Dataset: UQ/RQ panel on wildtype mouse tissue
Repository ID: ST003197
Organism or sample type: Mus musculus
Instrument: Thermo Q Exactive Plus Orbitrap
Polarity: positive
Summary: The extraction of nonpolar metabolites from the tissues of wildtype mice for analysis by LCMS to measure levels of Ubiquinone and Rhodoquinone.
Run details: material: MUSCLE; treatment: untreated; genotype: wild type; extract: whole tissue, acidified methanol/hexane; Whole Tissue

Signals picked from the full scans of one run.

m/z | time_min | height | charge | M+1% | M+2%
806.691 | 4.51 | 3.5e4 | - | - | -
846.621 | 4.51 | 2.9e4 | - | - | -
638.577 | 4.51 | 2.9e4 | - | - | -
704.503 | 4.51 | 2.3e4 | - | - | -
779.522 | 4.51 | 2.1e4 | - | - | -
672.540 | 4.52 | 5.3e4 | - | - | -
903.646 | 4.52 | 5.0e4 | - | - | -
957.706 | 4.52 | 5.0e4 | - | - | -
635.549 | 4.52 | 4.9e4 | - | - | -
774.588 | 4.52 | 4.9e4 | - | - | -
890.643 | 4.52 | 4.7e4 | - | - | -
808.699 | 4.52 | 4.6e4 | - | - | -
821.584 | 4.52 | 4.3e4 | - | - | -
726.590 | 4.52 | 4.3e4 | - | - | -
825.672 | 4.52 | 4.2e4 | - | - | -
685.567 | 4.52 | 4.2e4 | - | - | -
864.759 | 4.52 | 3.7e4 | - | - | -
733.537 | 4.52 | 3.6e4 | - | - | -
862.745 | 4.52 | 3.4e4 | - | - | -
605.545 | 4.52 | 3.3e4 | 1 | 54 | -
765.500 | 4.52 | 3.3e4 | - | - | -
633.512 | 4.52 | 3.2e4 | - | - | -
983.699 | 4.52 | 2.8e4 | - | - | -
717.546 | 4.52 | 2.7e4 | - | - | -
795.557 | 4.52 | 2.5e4 | - | - | -
619.528 | 4.52 | 2.3e4 | - | - | -
612.522 | 4.52 | 2.3e4 | - | - | -
984.725 | 4.52 | 2.1e4 | - | - | -
771.631 | 4.53 | 5.3e4 | - | - | -
969.733 | 4.53 | 5.3e4 | 1 | 71 | -
736.528 | 4.53 | 5.2e4 | - | - | -
876.789 | 4.53 | 5.2e4 | - | - | -
879.749 | 4.53 | 4.5e4 | - | - | -
817.598 | 4.53 | 4.5e4 | - | - | -
783.616 | 4.53 | 4.4e4 | - | - | -
811.675 | 4.53 | 4.4e4 | - | - | -
833.679 | 4.53 | 4.4e4 | - | - | -
728.608 | 4.53 | 4.4e4 | - | - | -
848.764 | 4.53 | 4.1e4 | - | - | -
847.620 | 4.53 | 4.0e4 | 1 | 78 | -
784.644 | 4.53 | 4.0e4 | - | - | -
875.786 | 4.53 | 3.7e4 | - | - | -
602.523 | 4.53 | 3.6e4 | - | - | -
826.700 | 4.53 | 3.6e4 | - | - | -
712.583 | 4.53 | 3.4e4 | - | - | -
727.591 | 4.53 | 3.3e4 | - | - | -
734.541 | 4.53 | 3.1e4 | - | - | -
727.459 | 4.53 | 2.9e4 | - | - | -
661.455 | 4.53 | 2.7e4 | - | - | -
682.622 | 4.53 | 2.7e4 | - | - | -
699.515 | 4.53 | 2.3e4 | - | - | -
751.647 | 4.53 | 2.2e4 | - | - | -
853.718 | 4.54 | 4.6e4 | 1 | 69 | -
728.592 | 4.54 | 4.3e4 | - | - | -
852.732 | 4.54 | 4.3e4 | - | - | -
789.603 | 4.54 | 4.2e4 | - | - | -
766.663 | 4.54 | 4.1e4 | - | - | -
849.606 | 4.54 | 4.0e4 | - | - | -
834.716 | 4.54 | 3.9e4 | - | - | -
809.548 | 4.54 | 3.7e4 | - | - | -
873.759 | 4.54 | 3.7e4 | - | - | -
741.607 | 4.54 | 3.7e4 | - | - | -
683.423 | 4.54 | 3.6e4 | - | - | -
956.722 | 4.54 | 3.3e4 | - | - | -
668.615 | 4.54 | 3.2e4 | - | - | -
756.616 | 4.54 | 2.8e4 | - | - | -
711.581 | 4.54 | 2.8e4 | - | - | -
820.717 | 4.54 | 2.6e4 | - | - | -
846.751 | 4.54 | 2.5e4 | - | - | -
683.542 | 4.54 | 2.5e4 | - | - | -
979.692 | 4.54 | 2.4e4 | - | - | -
720.525 | 4.54 | 2.1e4 | - | - | -
769.609 | 4.55 | 5.0e4 | - | - | -
797.653 | 4.55 | 4.7e4 | - | - | -
946.737 | 4.55 | 4.2e4 | - | - | -
890.782 | 4.55 | 4.1e4 | - | - | -
742.600 | 4.55 | 4.0e4 | - | - | -
751.503 | 4.55 | 3.3e4 | - | - | -
630.467 | 4.55 | 3.2e4 | - | - | -
699.582 | 4.55 | 3.1e4 | - | - | -
708.636 | 4.55 | 3.1e4 | - | - | -
834.731 | 4.55 | 3.0e4 | - | - | -
722.634 | 4.55 | 2.9e4 | 1 | 56 | -
641.457 | 4.55 | 2.2e4 | - | - | -
618.426 | 4.55 | 2.1e4 | - | - | -
797.662 | 4.56 | 5.3e4 | - | - | -
878.760 | 4.56 | 3.9e4 | - | - | -
777.556 | 4.56 | 3.8e4 | - | - | -
877.620 | 4.56 | 2.8e4 | - | - | -
703.503 | 4.56 | 2.6e4 | - | - | -
981.686 | 4.56 | 2.3e4 | - | - | -
995.692 | 4.56 | 2.2e4 | - | - | -
764.676 | 4.57 | 4.6e4 | - | - | -
904.657 | 4.57 | 3.7e4 | - | - | -
826.686 | 4.58 | 2.8e4 | - | - | -
663.587 | 4.58 | 2.5e4 | - | - | -
945.722 | 4.59 | 5.4e4 | - | - | -
827.616 | 4.59 | 5.4e4 | - | - | -
853.597 | 4.59 | 5.3e4 | 1 | 47 | -
954.734 | 4.59 | 5.2e4 | - | - | -
811.571 | 4.59 | 5.0e4 | - | - | -
959.717 | 4.59 | 4.8e4 | - | - | -
635.416 | 4.59 | 4.8e4 | - | - | -
845.639 | 4.59 | 4.7e4 | - | - | -
864.613 | 4.59 | 4.5e4 | - | - | -
662.436 | 4.59 | 4.4e4 | - | - | -
874.778 | 4.59 | 4.4e4 | - | - | -
743.417 | 4.59 | 4.3e4 | - | - | -
880.630 | 4.59 | 4.2e4 | - | - | -
817.585 | 4.59 | 4.1e4 | - | - | -
766.513 | 4.59 | 3.8e4 | - | - | -
735.509 | 4.59 | 3.8e4 | - | - | -
775.430 | 4.59 | 3.6e4 | - | - | -
849.587 | 4.59 | 3.4e4 | - | - | -
844.702 | 4.59 | 3.4e4 | - | - | -
796.675 | 4.59 | 3.4e4 | - | - | -
729.531 | 4.59 | 3.0e4 | - | - | -
974.744 | 4.59 | 2.9e4 | - | - | -
802.492 | 4.59 | 2.9e4 | - | - | -
650.435 | 4.59 | 2.9e4 | - | - | -
781.630 | 4.59 | 2.8e4 | - | - | -
711.441 | 4.59 | 2.8e4 | - | - | -
684.430 | 4.59 | 2.5e4 | - | - | -
834.440 | 4.59 | 2.4e4 | - | - | -
765.520 | 4.59 | 2.4e4 | - | - | -
629.609 | 4.59 | 2.3e4 | - | - | -
606.417 | 4.59 | 2.2e4 | - | - | -
790.677 | 4.59 | 2.1e4 | - | - | -
888.742 | 4.60 | 5.3e4 | - | - | -
627.383 | 4.60 | 4.0e4 | - | - | -
816.669 | 4.60 | 3.7e4 | - | - | -
968.677 | 4.60 | 3.3e4 | - | - | -
845.515 | 4.60 | 2.6e4 | - | - | -
746.533 | 4.60 | 2.2e4 | - | - | -
680.604 | 4.61 | 2.3e4 | - | - | -
616.590 | 4.62 | 4.3e4 | - | - | -
662.598 | 4.62 | 4.1e4 | - | - | -
634.648 | 4.62 | 3.6e4 | - | - | -
798.677 | 4.62 | 3.6e4 | - | - | -
715.434 | 4.62 | 2.6e4 | - | - | -
848.750 | 4.62 | 2.6e4 | - | - | -
722.645 | 4.62 | 2.4e4 | - | - | -
733.549 | 4.63 | 4.5e4 | - | - | -
658.516 | 4.63 | 4.1e4 | - | - | -
720.651 | 4.63 | 4.0e4 | - | - | -
642.509 | 4.63 | 2.9e4 | - | - | -
714.576 | 4.63 | 2.8e4 | - | - | -
667.415 | 4.63 | 2.6e4 | - | - | -
702.538 | 4.63 | 2.6e4 | - | - | -
956.741 | 4.64 | 3.7e4 | - | - | -
661.446 | 4.64 | 3.5e4 | - | - | -
716.553 | 4.64 | 3.0e4 | - | - | -
831.619 | 4.64 | 3.0e4 | - | - | -
779.685 | 4.64 | 2.1e4 | - | - | -
815.666 | 4.65 | 4.7e4 | - | - | -
890.667 | 4.65 | 4.2e4 | - | - | -
969.717 | 4.65 | 4.1e4 | - | - | -
880.751 | 4.65 | 3.6e4 | - | - | -
634.654 | 4.65 | 3.0e4 | - | - | -
721.635 | 4.65 | 2.8e4 | - | - | -
978.737 | 4.65 | 2.6e4 | - | - | -
700.564 | 4.65 | 2.4e4 | - | - | -
820.722 | 4.65 | 2.1e4 | - | - | -
618.560 | 4.66 | 5.1e4 | - | - | -
778.692 | 4.66 | 4.7e4 | - | - | -
644.592 | 4.66 | 4.5e4 | 1 | 29 | -
629.570 | 4.66 | 3.1e4 | - | - | -
676.618 | 4.67 | 4.5e4 | - | - | -
980.803 | 4.67 | 3.6e4 | - | - | -
745.517 | 4.67 | 3.0e4 | - | - | -
823.665 | 4.67 | 2.8e4 | - | - | -
806.573 | 4.67 | 2.3e4 | - | - | -
625.478 | 4.67 | 2.1e4 | 1 | 46 | -
758.475 | 4.68 | 4.4e4 | - | - | -
957.709 | 4.68 | 3.9e4 | - | - | -
830.627 | 4.68 | 3.6e4 | - | - | -
622.432 | 4.68 | 3.1e4 | - | - | -
818.597 | 4.68 | 2.7e4 | - | - | -
767.520 | 4.68 | 2.7e4 | - | - | -
972.753 | 4.68 | 2.7e4 | - | - | -
694.478 | 4.68 | 2.7e4 | - | - | -
990.756 | 4.68 | 2.3e4 | - | - | -
981.779 | 4.68 | 2.2e4 | - | - | -
632.488 | 4.68 | 2.1e4 | - | - | -
663.756 | 4.69 | 5.2e4 | 1 | 45 | -
707.482 | 4.69 | 5.1e4 | - | - | -
747.516 | 4.69 | 5.0e4 | - | - | -
890.651 | 4.69 | 5.0e4 | - | - | -
820.587 | 4.69 | 4.6e4 | - | - | -
639.410 | 4.69 | 4.5e4 | - | - | -
691.909 | 4.69 | 4.5e4 | - | - | -
851.600 | 4.69 | 4.5e4 | - | - | -
961.717 | 4.69 | 4.4e4 | - | - | -
813.602 | 4.69 | 4.4e4 | - | - | -
662.441 | 4.69 | 4.3e4 | - | - | -
627.386 | 4.69 | 3.9e4 | - | - | -
825.592 | 4.69 | 3.7e4 | - | - | -
753.952 | 4.69 | 3.5e4 | - | - | -
771.603 | 4.69 | 3.4e4 | - | - | -
743.437 | 4.69 | 3.4e4 | - | - | -
